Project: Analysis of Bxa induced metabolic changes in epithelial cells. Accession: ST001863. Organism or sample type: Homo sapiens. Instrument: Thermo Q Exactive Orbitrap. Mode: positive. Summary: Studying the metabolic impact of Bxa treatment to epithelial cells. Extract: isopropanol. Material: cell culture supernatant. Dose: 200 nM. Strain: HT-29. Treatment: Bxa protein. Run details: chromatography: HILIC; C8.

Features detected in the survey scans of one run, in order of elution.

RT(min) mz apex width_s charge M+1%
7.76 584.312 2.5e4 3 1 39
7.76 630.007 2.2e4 3 - -
7.77 389.031 8.4e4 4 1 9
7.77 462.084 2.5e4 4 - -
7.77 467.928 2.1e4 5 - -
7.77 457.019 2.1e4 3 - -
7.77 338.976 8.3e4 3 - -
7.77 644.273 6.2e4 3 1 25
7.77 717.326 3.6e4 3 1 44
7.77 372.970 3.5e4 3 - -
7.77 417.872 2.4e4 3 - -
7.77 349.885 2.2e4 3 - -
7.77 394.951 2.1e4 3 - -
7.78 701.352 4.1e4 3 1 32
7.78 305.070 3.6e4 5 - -
7.78 474.951 3.2e4 3 - -
7.78 480.016 2.6e4 3 - -
7.78 490.925 2.5e4 3 - -
7.78 542.939 2.1e4 2 - -
7.78 548.004 2.0e4 3 - -
7.78 469.886 1.9e4 5 - -
7.79 323.002 1.9e5 3 1 8
7.79 335.014 1.2e5 4 1 9
7.79 333.911 7.9e4 3 - -
7.79 406.964 6.3e4 3 - -
7.79 628.299 5.1e4 3 1 32
7.79 265.923 4.0e4 3 - -
7.79 401.898 3.3e4 4 - -
7.79 464.042 3.1e4 4 - -
7.79 458.977 3.0e4 3 - -
7.79 378.978 2.4e4 4 - -
7.79 544.338 1.4e5 4 1 31
7.79 317.937 1.4e5 4 - -
7.79 548.312 1.0e5 3 1 27
7.79 390.990 9.3e4 3 1 10
7.79 249.949 7.9e4 4 - -
7.79 510.356 7.0e4 3 1 26
7.79 356.995 5.0e4 5 - -
7.79 385.924 3.2e4 5 - -
7.79 232.017 2.2e4 10 - -
7.79 443.003 2.0e4 5 - -
7.79 532.030 1.9e4 3 - -
7.79 612.325 1.8e4 3 - -
7.80 307.028 1.4e5 3 1 8
7.80 308.986 9.0e4 3 - -
7.80 375.016 7.7e4 4 1 9
7.80 233.975 4.8e4 4 - -
7.80 324.960 3.1e4 3 - -
7.80 341.021 3.0e4 6 - -
7.80 448.069 2.7e4 3 - -
7.80 392.948 2.4e4 3 - -
7.80 687.336 2.0e4 2 - -
7.80 532.338 1.9e4 3 1 35
7.80 460.935 1.8e4 3 - -
7.80 232.058 1.8e5 3 1 6
7.80 291.054 5.5e4 4 - -
7.80 376.974 5.2e4 3 - -
7.80 212.842 2.9e4 4 - -
7.80 434.053 2.9e4 3 - -
7.80 174.886 2.6e4 4 - -
7.80 450.027 2.6e4 3 - -
7.80 518.014 1.9e4 3 - -
7.81 176.092 1.8e5 4 1 7
7.81 319.040 1.1e5 6 1 10
7.81 293.012 1.1e5 3 1 8
7.81 196.868 6.8e4 4 - -
7.81 277.038 6.1e4 3 - -
7.81 361.000 5.5e4 3 - -
7.81 320.076 2.9e4 4 - -
7.81 323.893 2.7e4 3 - -
7.81 188.068 2.6e4 9 - -
7.81 359.042 2.4e4 4 - -
7.81 345.026 2.1e4 3 - -
7.81 369.950 2.0e4 6 - -
7.81 282.120 1.4e5 3 1 11
7.81 301.963 1.1e5 5 - -
7.81 88.039 4.1e4 4 - -
7.81 266.152 4.0e4 9 1 18
7.81 158.912 2.3e4 4 - -
7.81 444.961 2.1e4 3 - -
7.81 83.060 1.9e4 5 - -
7.82 180.894 7.2e4 4 - -
7.82 142.939 2.7e4 4 - -
7.82 307.919 2.3e4 3 - -
7.83 285.989 4.5e4 6 - -
7.83 558.296 4.0e4 4 1 36
7.83 677.295 2.6e4 2 1 29
7.83 218.001 2.1e4 5 - -
7.83 164.128 2.0e4 6 - -
7.83 691.310 2.0e4 4 1 46
7.83 196.170 1.9e5 10 - -
7.83 661.321 5.2e4 3 1 31
7.83 645.347 3.6e4 3 1 38
7.83 546.296 3.1e4 3 1 32
7.84 675.336 5.1e4 4 1 35
7.84 659.362 4.3e4 4 1 40
7.84 520.340 3.4e4 4 1 28
7.84 508.340 3.1e4 3 1 26
7.84 164.920 2.9e4 5 - -
7.84 255.098 9.9e4 4 1 10
7.84 123.055 4.7e4 5 - -
7.84 510.392 2.3e4 3 1 31
7.85 172.094 6.1e4 6 1 8
7.85 437.207 2.4e4 9 - -
7.85 104.107 2.5e4 4 - -
7.86 602.284 1.5e5 4 1 24
7.86 618.257 5.5e4 4 1 27
7.86 158.964 3.8e4 5 - -
7.86 378.901 2.5e4 3 - -
7.87 226.952 1.0e5 4 - -
7.87 90.977 3.4e4 7 - -
7.87 262.180 3.2e4 23 - -
7.87 194.118 2.8e4 8 - -
7.87 310.913 2.0e4 4 - -
7.87 586.310 1.7e5 3 1 30
7.87 171.084 9.3e4 9 - -
7.87 152.071 8.7e4 9 1 9
7.87 150.112 8.1e4 10 - -
7.87 629.352 5.0e4 2 1 28
7.87 300.004 3.6e4 10 - -
7.87 645.326 2.7e4 2 1 31
7.87 330.301 2.7e4 23 - -
7.87 180.904 2.7e4 9 - -
7.87 670.271 2.4e4 3 1 39
7.87 727.350 2.0e4 3 - -
7.88 148.097 6.8e4 3 - -
7.88 244.154 4.7e4 3 - -
7.88 654.297 4.3e4 2 1 33
7.88 697.339 3.2e4 2 1 34
7.88 120.102 1.2e5 3 - -
7.88 359.021 5.1e4 8 - -
7.88 374.995 2.6e4 4 - -
7.88 270.156 2.0e4 3 - -
7.89 532.281 7.0e4 4 1 29
7.89 291.033 2.4e4 5 - -
7.89 317.916 2.3e4 3 - -
7.89 584.294 2.2e4 3 - -
7.89 530.359 2.1e4 3 1 27
7.89 301.942 9.0e4 5 - -
7.89 516.307 7.7e4 4 1 32
7.89 464.985 3.8e4 6 - -
7.89 412.972 2.1e4 6 - -
7.89 470.051 1.9e4 7 - -
7.89 649.068 1.8e4 5 - -
7.90 508.377 3.8e4 4 1 28
7.90 160.108 2.9e4 3 - -
7.90 360.958 2.8e4 3 - -
7.90 480.959 2.1e4 6 - -
7.91 494.325 2.0e5 4 1 27
7.91 344.984 2.0e5 5 1 7
7.91 165.967 1.9e5 5 1 5
7.91 396.998 5.3e4 6 - -
7.91 454.077 2.8e4 7 - -
7.91 217.980 2.5e4 6 - -
7.91 687.044 2.4e4 5 - -
7.91 591.989 2.2e4 5 - -
7.91 440.040 1.0e5 4 1 13
7.91 388.026 9.5e4 4 - -
7.91 551.070 8.5e4 4 1 17
7.91 276.997 8.3e4 4 - -
7.91 619.057 7.5e4 5 1 16
7.91 508.027 6.3e4 5 1 16
7.91 483.082 5.7e4 4 - -
7.91 678.073 4.2e4 3 1 22
7.91 275.059 4.2e4 7 - -
7.91 635.031 4.1e4 4 1 18
7.91 402.063 4.0e4 6 - -
7.91 567.044 3.8e4 4 - -
7.91 730.087 3.5e4 4 - -
7.91 524.001 3.3e4 5 - -
7.91 504.307 3.3e4 4 1 25
7.91 692.110 2.5e4 5 - -
7.91 520.281 2.4e4 4 1 30
7.91 581.080 2.0e4 5 - -
7.91 263.021 2.0e4 4 - -
7.91 610.086 1.9e4 3 - -
7.92 662.099 9.9e4 4 1 21
7.92 482.325 9.4e4 3 1 21
7.92 357.088 5.5e4 4 1 16
7.92 705.141 4.1e4 4 1 30
7.92 374.050 2.4e4 4 - -
7.92 202.006 6.9e4 6 - -
7.92 594.112 4.7e4 4 1 23
7.93 424.066 1.9e5 5 1 10
7.93 467.108 1.6e5 4 1 12
7.93 84.911 3.7e4 5 - -
7.93 773.129 3.5e4 4 - -
7.93 456.014 3.0e4 5 - -
7.93 620.119 2.0e4 2 2 46
7.93 142.948 2.0e4 19 - -
7.93 556.617 1.8e4 3 - -
7.93 535.096 1.7e5 4 1 15
7.93 646.125 1.6e5 4 1 19
7.93 578.138 1.1e5 4 1 18
7.93 689.168 8.5e4 3 1 20
7.93 714.113 5.6e4 5 - -
7.93 757.155 5.2e4 4 1 24
7.93 386.089 5.1e4 7 1 14
7.93 676.136 3.5e4 6 1 21
7.93 373.056 3.1e4 4 - -
7.93 331.008 2.9e4 6 - -
7.93 612.132 2.6e4 2 - -
7.93 497.119 2.5e4 6 - -
7.93 608.149 2.2e4 6 1 23
7.93 524.105 1.8e4 3 - -
7.93 719.178 1.8e4 4 - -
7.94 435.058 1.5e5 3 1 15
7.94 576.015 4.0e4 6 - -
7.94 565.106 3.7e4 6 - -
7.94 347.018 2.7e4 4 - -
7.94 598.598 2.5e4 3 - -
7.94 590.611 2.0e4 3 - -
7.94 688.106 1.8e4 4 - -
7.95 603.083 1.1e5 5 1 15
7.95 492.053 1.0e5 5 1 14
7.95 381.024 1.0e5 6 - -
7.95 449.011 7.4e4 5 1 9
7.95 560.041 6.2e4 5 1 10
7.95 457.039 5.1e4 3 1 15
7.95 671.070 4.8e4 4 1 19
7.95 228.196 3.4e4 18 - -
7.95 135.022 3.2e4 5 - -
7.95 782.100 3.1e4 4 - -
7.95 628.028 3.0e4 3 - -
7.95 405.948 3.0e4 5 - -
7.95 633.094 2.9e4 6 - -
7.95 516.999 2.6e4 6 - -
7.95 532.973 2.4e4 7 - -
7.96 367.992 1.5e5 4 1 9
7.96 482.361 1.1e5 3 1 22
7.96 383.966 3.9e4 5 - -
7.96 218.139 2.1e4 6 - -
7.96 522.064 1.9e4 7 - -
7.96 247.140 1.5e5 3 1 10
7.96 389.974 6.5e4 4 1 12
7.96 504.343 5.6e4 3 1 29
7.96 344.014 3.8e4 4 - -
7.96 399.251 2.7e4 21 - -
7.96 302.020 2.0e4 4 - -
7.96 304.176 1.9e4 3 - -
7.97 343.047 5.4e4 9 - -
7.97 520.317 3.0e4 3 1 26
7.97 90.091 8.4e4 3 - -
7.97 572.330 1.9e4 3 1 37
7.98 490.291 6.7e4 3 1 23
7.98 118.065 3.3e4 24 - -
7.98 231.116 1.9e4 24 - -
7.99 242.926 7.2e4 4 - -
7.99 468.309 6.7e4 4 1 26
7.99 172.094 5.1e4 9 - -
7.99 353.117 3.3e4 22 - -
7.99 250.178 2.6e4 11 - -
7.99 258.900 2.3e4 4 - -
7.99 316.321 1.2e5 22 - -
7.99 226.952 8.5e4 4 - -
7.99 144.982 7.6e4 11 - -
7.99 506.265 6.1e4 3 1 23
7.99 158.092 5.9e4 3 - -
7.99 266.152 3.2e4 10 - -
7.99 558.278 2.4e4 3 1 29
7.99 192.003 2.0e4 3 - -
8.00 176.029 3.4e4 5 - -
8.00 100.076 2.2e4 21 - -
8.00 196.048 1.9e4 3 - -
8.01 194.154 2.8e4 24 - -
8.01 270.110 2.3e4 3 - -
8.01 106.086 7.3e4 5 - -
8.01 314.994 6.0e4 3 - -
8.01 189.069 5.4e4 7 - -
8.01 254.136 4.6e4 3 - -
8.01 342.063 4.1e4 3 - -
8.01 301.052 3.1e4 3 - -
8.01 285.078 3.0e4 4 - -
8.02 299.020 8.7e4 5 - -
8.02 372.073 1.9e4 5 - -
8.03 131.118 8.1e4 3 - -
8.03 114.091 4.3e4 4 - -
8.03 344.021 4.0e4 4 - -
8.03 247.007 2.2e4 4 - -
8.03 438.379 2.1e4 21 - -
8.03 271.952 6.3e4 5 - -
8.04 328.047 1.3e5 4 1 7
8.04 425.061 4.3e4 4 - -
8.04 352.992 1.8e4 4 - -
8.04 255.978 1.2e5 5 1 6
8.04 151.951 5.6e4 3 - -
8.04 358.000 4.1e4 3 - -
8.04 316.953 4.1e4 4 - -
8.04 345.005 3.2e4 4 - -
8.04 374.032 3.2e4 4 - -
8.04 633.068 3.1e4 3 - -
8.04 208.973 2.9e4 3 - -
8.05 371.053 1.5e5 3 1 11
8.05 135.977 1.1e5 3 - -
8.05 358.058 9.8e4 3 1 8
8.05 177.025 9.1e4 4 - -
8.05 382.019 8.7e4 3 1 10
8.05 192.999 8.0e4 4 - -
8.05 232.991 8.0e4 3 - -
8.05 479.033 6.1e4 3 - -
8.05 508.059 5.6e4 3 1 13
8.05 387.027 5.5e4 3 1 10
8.05 342.026 5.5e4 3 - -
8.05 329.031 5.0e4 4 - -
8.05 231.033 5.0e4 4 - -
8.05 468.067 4.8e4 3 1 15
8.05 576.047 4.5e4 3 - -
8.05 274.039 4.1e4 3 - -
8.05 397.993 3.9e4 3 - -
8.05 439.040 3.7e4 3 - -
8.05 261.044 3.5e4 3 - -
8.05 605.073 3.5e4 3 - -
8.05 290.013 3.4e4 3 - -
8.05 345.979 3.1e4 3 - -
8.05 155.043 2.9e4 2 - -
8.05 536.054 2.7e4 3 - -
8.05 547.020 2.6e4 3 - -
8.05 175.119 2.5e4 4 - -
8.05 396.035 2.4e4 4 - -
8.05 317.325 2.4e4 13 - -
8.05 495.007 2.3e4 3 - -
8.05 202.069 2.3e4 13 - -
8.05 493.049 2.1e4 4 - -
8.05 484.041 1.9e4 2 - -
8.05 217.017 1.5e5 3 - -
8.05 411.045 1.5e5 3 1 10
8.05 133.061 9.0e4 5 - -
8.05 76.039 7.3e4 4 - -
8.05 427.019 4.0e4 3 - -
8.05 455.072 3.5e4 3 - -
8.05 450.006 2.9e4 3 - -
8.05 344.042 2.7e4 3 - -
8.05 565.081 2.6e4 3 1 21
8.05 426.045 2.3e4 3 - -
8.05 248.965 2.2e4 3 - -
8.05 522.075 1.8e4 4 - -
8.06 569.433 4.1e4 5 1 44
8.06 197.173 2.9e4 24 - -
8.06 164.930 2.3e4 16 - -
8.06 482.121 2.3e4 2 - -
8.07 244.129 3.7e4 4 - -
8.07 123.080 4.6e4 19 - -
8.07 579.097 2.0e4 2 - -
8.07 140.068 1.9e4 4 - -
8.08 191.040 2.0e5 1 - -
8.08 74.096 1.1e5 12 1 4
8.08 158.027 8.1e4 36 - -
8.08 401.042 5.3e4 2 - -
8.08 453.056 4.1e4 2 - -
8.08 482.083 3.9e4 2 - -
8.08 202.078 3.1e4 43 - -
8.08 442.090 2.6e4 2 - -
8.08 125.986 2.5e4 13 - -
8.08 158.118 2.4e4 24 - -
8.08 550.070 2.3e4 2 - -
8.08 385.069 1.8e5 2 1 9
8.08 356.042 9.1e4 2 1 8
8.08 372.016 4.9e4 2 - -
8.08 304.028 3.6e4 2 - -
8.08 141.000 2.6e4 35 - -
8.08 246.145 2.3e4 3 - -
8.09 163.133 1.1e5 24 - -
8.09 222.108 7.2e4 3 1 7
8.09 288.054 7.1e4 3 1 10
8.09 399.084 5.0e4 2 - -
8.09 524.093 4.4e4 2 - -
8.09 180.087 4.2e4 16 - -
8.09 429.095 3.0e4 2 - -
8.09 553.120 2.8e4 2 - -
8.09 370.058 2.2e4 5 - -
8.09 424.029 2.0e4 2 3 50
8.10 427.079 1.2e5 2 1 13
8.10 472.080 5.8e4 2 - -
8.10 222.988 5.3e4 3 - -
8.10 443.053 4.4e4 2 - -
8.10 327.015 4.3e4 2 - -
8.10 470.121 3.7e4 1 - -
8.10 624.157 3.3e4 1 - -
8.10 302.070 2.4e4 2 - -
8.10 345.076 2.4e4 2 - -
8.10 526.432 2.2e4 12 - -
8.10 342.989 1.9e4 2 - -
8.10 595.131 5.0e4 2 - -
8.10 259.028 4.7e4 2 - -
8.10 500.132 4.6e4 1 - -
8.10 513.127 2.9e4 2 - -
8.10 332.081 2.5e4 2 - -
8.10 275.002 2.4e4 2 - -
8.10 495.067 1.9e4 2 - -
8.11 535.130 1.8e5 2 2 35
8.11 443.118 1.7e5 2 2 28
8.11 611.169 1.7e5 2 1 11
8.11 619.156 1.3e5 2 2 45
8.11 527.645 9.5e4 2 - -
8.11 703.181 5.9e4 2 2 54
8.11 451.104 4.9e4 2 - -
8.11 695.695 3.8e4 2 2 133
8.11 779.219 3.5e4 2 2 49
8.11 391.040 3.1e4 2 - -
8.11 310.999 2.1e4 3 - -
